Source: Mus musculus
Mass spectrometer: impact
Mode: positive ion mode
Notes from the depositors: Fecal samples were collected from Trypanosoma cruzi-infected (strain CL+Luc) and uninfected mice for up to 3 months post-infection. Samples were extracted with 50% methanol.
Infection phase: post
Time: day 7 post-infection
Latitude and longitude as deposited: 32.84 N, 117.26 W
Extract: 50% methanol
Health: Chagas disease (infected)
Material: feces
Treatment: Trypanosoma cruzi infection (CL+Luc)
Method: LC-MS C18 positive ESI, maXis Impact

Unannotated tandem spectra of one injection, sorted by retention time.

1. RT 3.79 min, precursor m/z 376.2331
# s (over 50%)
120.0861	263.1425
# m (10 to 50%)
70.0716	86.1017	110.0765	121.0881	137.0285	149.0641	172.1208	217.1396	219.1521	229.1592	303.1432
# w (up to 10%)
72.0879	104.0557	130.0906	137.0648	147.1206	159.0914	166.0894	169.1377	183.1532	188.0748	195.0679	264.1458	279.1711

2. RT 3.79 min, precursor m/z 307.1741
# s (over 50%)
136.0801	164.0748
# m (10 to 50%)
110.0766	124.0797	138.0965	147.1212	152.0771	162.0599	228.0536	229.0593	241.1967
# w (up to 10%)
81.0769	91.0596	95.0916	120.0863	122.0668	123.0525	131.0898	135.1187	137.0840	143.0888	145.1035	155.0932	157.1073	159.1202	161.1347	163.0616	165.0773	166.0674	166.0904	176.0834	183.1217	187.1131	194.0965	195.0921	223.1548

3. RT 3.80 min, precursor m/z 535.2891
# s (over 50%)
132.0699	245.1532	263.1420
# m (10 to 50%)
86.1025	116.0751	120.0863	225.1631	243.1733	246.1555	253.1577	273.1474	533.2632
# w (up to 10%)
112.0813	130.0895	133.0726	136.0782	159.0954	180.1069	201.1256	227.1447	233.1690	247.1133	264.1471	274.1521	400.2275	420.2136

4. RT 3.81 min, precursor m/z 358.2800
# s (over 50%)
86.1019
# m (10 to 50%)
199.1848	245.1903
# w (up to 10%)
132.1073	151.1171	227.1810

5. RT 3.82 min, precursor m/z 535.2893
# s (over 50%)
245.1530	263.1423
# m (10 to 50%)
86.1019	116.0757	120.0849	130.0917	132.0700	225.1649	243.1742	246.1565	253.1581	273.1488
# w (up to 10%)
86.0656	110.0755	112.0821	126.0266	136.0778	159.0808	159.0977	173.1329	226.1644	227.1440	229.1589	254.1613	264.1461	271.1697	274.1525	279.1371	533.2648

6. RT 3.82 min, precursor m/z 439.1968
# s (over 50%)
137.0648	229.1580	422.1638
# m (10 to 50%)
70.0713	86.1000	107.0556	110.0767	120.0862	136.0803	156.0792	164.0712	166.0905	175.1188	183.1539	185.1693	201.0595	201.1259	203.0730	206.1243	213.1631	230.1630	244.0632	256.0625	265.0902	291.0651	293.0819	297.1166	323.0956	348.1283	351.0873	377.1393	380.1131	423.1639	436.2199	437.2491	439.1924

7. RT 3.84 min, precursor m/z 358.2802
# s (over 50%)
86.1019
# m (10 to 50%)
199.1853	245.1915
# w (up to 10%)
87.1042	105.0763	120.0850	204.0675

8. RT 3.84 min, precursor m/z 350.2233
# s (over 50%)
86.1023	110.0764
# m (10 to 50%)
120.0849	123.1214	144.0877	159.0955	166.0644	195.0923	196.0998
# w (up to 10%)
84.0858	111.0813	124.0814	130.0684	132.0874	136.0808	138.0705	138.0974	145.1072	146.0638	166.0904	167.0666	167.0947	170.0644	172.0630	178.0906	178.1399	180.1083	199.1855	223.1599	234.1272	251.1521	274.0931	308.1725

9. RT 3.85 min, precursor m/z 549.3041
# s (over 50%)
146.0859	259.1684	263.1429
# m (10 to 50%)
100.0813	116.0755	120.0856	159.0966	239.1798	260.1722	287.1632
# w (up to 10%)
86.1024	126.0956	144.1066	147.0883	213.1630	240.1824	241.1571	264.1470	267.1738	288.1653	301.1572	434.2298

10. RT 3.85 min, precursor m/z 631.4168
# s (over 50%)
185.1693	213.1646	270.1482	383.2308
# m (10 to 50%)
72.0876	86.1013	159.0975	159.1165	161.0979	171.0805	187.1127	189.0916	201.1270	214.1686	217.1231	227.1142	229.1231	231.1747	271.1520	288.1577	296.1990	314.2100	340.2009	359.1619	365.2214	368.1968	384.2339	401.2427	402.2457	419.2513	454.3070	482.2993	487.2620	500.3057	515.2596	631.4104

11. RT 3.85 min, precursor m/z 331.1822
# s (over 50%)
259.1551
# w (up to 10%)
241.1983	259.2083	260.1597	269.1922

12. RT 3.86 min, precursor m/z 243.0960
# s (over 50%)
172.0914	198.0705	216.0811
# m (10 to 50%)
130.0697	145.0805	170.0759	200.0864
# w (up to 10%)
103.0596	118.0698	157.0676	173.0952	190.1017	199.0738	217.0831

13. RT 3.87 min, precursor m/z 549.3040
# s (over 50%)
146.0858	259.1690
# m (10 to 50%)
100.0807	116.0755	120.0856	239.1794	260.1716	263.1434	287.1635
# w (up to 10%)
86.1021	147.0893	159.0962	241.1572	264.1461	267.1745	288.1664

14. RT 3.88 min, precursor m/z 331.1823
# s (over 50%)
259.1551
# m (10 to 50%)
241.1990	251.1827	260.1591	269.1946	287.2037
# w (up to 10%)
109.1076	133.1067	137.1038	155.0912	157.1060	185.1366	191.1098	199.1518	211.1537	213.1687	257.1908	259.2075	270.1986

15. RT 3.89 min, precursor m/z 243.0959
# s (over 50%)
172.0913	198.0704	216.0805
# m (10 to 50%)
130.0696	145.0805	170.0755	200.0868
# w (up to 10%)
118.0700	157.0694	173.0943	190.1015	199.0731	217.0831

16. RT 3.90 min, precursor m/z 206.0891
# s (over 50%)
146.0647
# m (10 to 50%)
128.0541	132.0483
# w (up to 10%)
118.0705	147.0684

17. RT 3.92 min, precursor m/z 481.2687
# s (over 50%)
126.0266	356.2457
# m (10 to 50%)
85.0339	86.1022	120.0850	137.0642	144.1069	148.0803	149.1372	159.0953	167.1485	173.1327	180.1052	187.1491	225.1631	231.1626	269.1773	302.1429	320.1601	355.2625	357.2479
# w (up to 10%)
110.0758	116.0751	121.0905	121.1048	124.0809	136.0804	156.0798	159.1209	181.1369	185.1649	213.1515	287.1556	303.1694	315.1835	479.2517

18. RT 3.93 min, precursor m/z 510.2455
# s (over 50%)
357.2275
# m (10 to 50%)
86.1016	110.0759	120.0838	136.0809	137.0655	157.9942	174.0211	180.1074	188.0385	215.1290	249.1268	260.0602	273.1703	281.1771	318.1034	331.2103	358.2265	376.1422	434.1853
# w (up to 10%)
72.0871	129.1074	148.0081	156.0821	166.0884	197.1341	201.1284	229.1574	261.0593	277.1223	286.0728	299.1630	329.1500	377.1366	394.1582	435.1818

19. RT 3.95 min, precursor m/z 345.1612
# s (over 50%)
273.1338
# m (10 to 50%)
159.0962	287.1471
# w (up to 10%)
105.0771	119.0911	120.0854	131.0898	137.0631	143.0909	145.1062	147.1210	157.1017	187.0937	201.1069	206.0866	213.0709	215.1311	274.1340	291.0806	299.1122	309.0914	327.1033	343.1599

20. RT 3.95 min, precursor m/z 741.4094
# s (over 50%)
284.1423	371.1738	557.2731
# m (10 to 50%)
133.0895	187.1115	242.1168	254.1169	256.1472	274.1427	282.1844	285.1462	353.1611	372.1775	442.2098	527.2986	539.2719	555.2943	556.2968	558.2780
# w (up to 10%)
70.0716	120.0849	157.1377	159.0972	177.1161	180.1072	185.0951	185.1309	188.1170	257.1463	263.1426	275.1430	301.1703	424.2012	437.2066	440.2610	537.2823

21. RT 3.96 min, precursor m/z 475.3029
# s (over 50%)
86.1019	120.0856	187.1491	215.1432	263.1426
# m (10 to 50%)
70.0713	116.0751	159.0965	183.1181	185.1665	188.1487	195.0890	200.1425	201.1288	217.1392	228.1394	229.1235	229.1575	230.1614	233.1699	245.1909	251.1291	473.2354
# w (up to 10%)
104.0585	110.0787	121.0891	130.0560	136.0801	155.1236	167.0936	169.1378	172.1180	213.0932	227.1001	230.1172	297.1119

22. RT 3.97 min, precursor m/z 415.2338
# s (over 50%)
137.0642	220.1372	237.1637	250.1474	267.1741
# m (10 to 50%)
72.0869	107.0542	149.0640	179.0744	221.1396	251.1513
# w (up to 10%)
86.1022	138.0686	143.1226	159.0964	238.1669	268.1778

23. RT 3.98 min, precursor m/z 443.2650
# s (over 50%)
206.1216
# m (10 to 50%)
107.0542	130.1277	207.1246	278.1799	295.2041
# w (up to 10%)
277.1940	279.1826	296.2077

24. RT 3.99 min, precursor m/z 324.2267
# s (over 50%)
133.1053
# m (10 to 50%)
79.0612	86.1024	91.0597	105.0744	107.0545	107.0895	109.0697	110.0754	119.0910	120.0870	129.0749	131.0901	132.1014	147.0840	147.1205	149.0996	151.0803	151.1166	175.1165	193.1268
# w (up to 10%)
83.0561	93.0743	111.0839	121.0712	121.1052	123.0857	130.0520	130.0698	133.0718	134.1104	142.0867	146.0642	157.1067	185.1388	322.1992

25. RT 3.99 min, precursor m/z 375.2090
# s (over 50%)
303.1808
# m (10 to 50%)
120.0854	304.1831
# w (up to 10%)
110.0771	159.0960	170.0635

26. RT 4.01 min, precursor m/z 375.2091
# s (over 50%)
303.1807
# m (10 to 50%)
110.0758	132.0848	159.0964	170.0639	304.1850
# w (up to 10%)
120.0857	135.1212	144.0865

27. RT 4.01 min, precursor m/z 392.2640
# s (over 50%)
86.1020	120.0855
# m (10 to 50%)
95.0918	109.1075	119.0906	121.0889	121.1068	123.0487	130.0702	137.0658	144.0854	146.0675	147.0822	149.0653	151.0813	159.0901	166.0896	167.0782	175.0800	199.1852	223.1581	225.1681	233.1659	271.1728	279.1719	317.1598	318.1648	339.1104	342.2457	359.2684	375.2610	377.2827	390.1842
# w (up to 10%)
93.0764	110.0735	201.0921

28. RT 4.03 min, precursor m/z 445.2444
# s (over 50%)
137.0641	250.1471	267.1736
# m (10 to 50%)
179.0742	251.1503	268.1767
# w (up to 10%)
72.0871	138.0677

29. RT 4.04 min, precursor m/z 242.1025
# s (over 50%)
137.0644
# m (10 to 50%)
122.0411	160.9950	179.0055	197.0159	215.0261	229.0893
# w (up to 10%)
107.0539	138.0662	150.0715	169.0685	174.0473	187.0775	192.0134	193.0214	198.0193	210.0247	211.0311	211.0818	216.0321	228.0402	229.0399

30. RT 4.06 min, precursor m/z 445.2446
# s (over 50%)
137.0644	250.1475	267.1738
# m (10 to 50%)
179.0746	251.1507	268.1770
# w (up to 10%)
72.0867	138.0678

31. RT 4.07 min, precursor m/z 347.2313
# s (over 50%)
273.1701	345.1909
# m (10 to 50%)
131.0907	145.1061	147.1222	159.1221	161.1378	171.1215	228.0505	274.1744	311.2032	329.2141
# w (up to 10%)
93.0758	105.0746	107.0900	119.0898	121.1058	133.1057	143.0898	151.0804	157.1056	169.1061	173.1362	183.1194	185.1371	197.1358	199.1161	203.1110	217.1244	229.0561	229.1247	251.1810	253.1981	254.2037	265.1967	299.1072

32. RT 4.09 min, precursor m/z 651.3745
# s (over 50%)
264.1263	282.1368	341.1890	359.2001	369.1841	387.1950
# m (10 to 50%)
86.1021	116.0760	212.1320	229.1584	230.1413	233.1686	261.1620	265.1312	283.1409	311.1779	312.1827	339.1735	342.1923	351.1751	360.2021	370.1863	377.2099	378.2109	388.1989	395.2221	405.2041	423.2126	452.2578	453.2618	482.2663	500.2781	501.2791	518.2869	567.3189	597.3310

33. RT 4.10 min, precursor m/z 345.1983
# s (over 50%)
273.1709
# m (10 to 50%)
274.1743

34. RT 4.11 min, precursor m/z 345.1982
# s (over 50%)
273.1705
# m (10 to 50%)
274.1742

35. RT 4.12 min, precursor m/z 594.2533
# s (over 50%)
335.2401	460.2539	478.2642
# m (10 to 50%)
126.0267	208.0672	227.1465	253.1617	317.2290	336.2436	353.2503	461.2566	479.2680
# w (up to 10%)
199.1516	209.1359	229.1627	352.1603	354.2552	378.1768	462.2574	480.2664	496.2757

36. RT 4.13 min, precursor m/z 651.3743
# s (over 50%)
264.1273	282.1381	341.1891	359.1994	387.1935
# m (10 to 50%)
116.0757	194.0855	212.1309	229.1591	261.1615	263.1432	265.1296	273.1635	301.1195	311.1790	312.1829	319.1679	339.1750	342.1922	360.2005	369.1844	370.1882	377.2114	388.2004	389.1564	395.2210	405.2070	423.2145	452.2583	482.2676	500.2772	501.2821	518.2889	534.2208	567.3173	597.3282

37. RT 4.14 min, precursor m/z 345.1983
# s (over 50%)
273.1708
# m (10 to 50%)
274.1742

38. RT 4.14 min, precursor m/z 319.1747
# s (over 50%)
148.0805	166.0906	194.0852
# m (10 to 50%)
134.0645	149.0856	176.0749
# w (up to 10%)
106.0699	124.0808	135.0718	195.0884	259.1475

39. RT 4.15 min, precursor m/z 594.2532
# s (over 50%)
335.2397	460.2536	478.2644
# m (10 to 50%)
126.0266	208.0684	227.1474	253.1618	317.2299	336.2432	353.2514	461.2575	479.2682
# w (up to 10%)
199.1527	209.1374	211.1525	225.1676	229.1619	337.2483	352.1627	354.2549	378.1761	462.2589	480.2678	496.2726

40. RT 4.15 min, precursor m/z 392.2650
# s (over 50%)
120.0855
# m (10 to 50%)
86.1018	233.1684	271.0995	313.1121
# w (up to 10%)
105.0772	107.0521	107.0920	109.1069	110.0766	121.0892	121.1038	124.0841	125.0662	131.0890	137.0621	147.1214	149.0646	149.1386	151.0821	163.0789	163.1161	171.1199	241.1631	261.1628	271.1690	284.0963	285.1094	377.2837
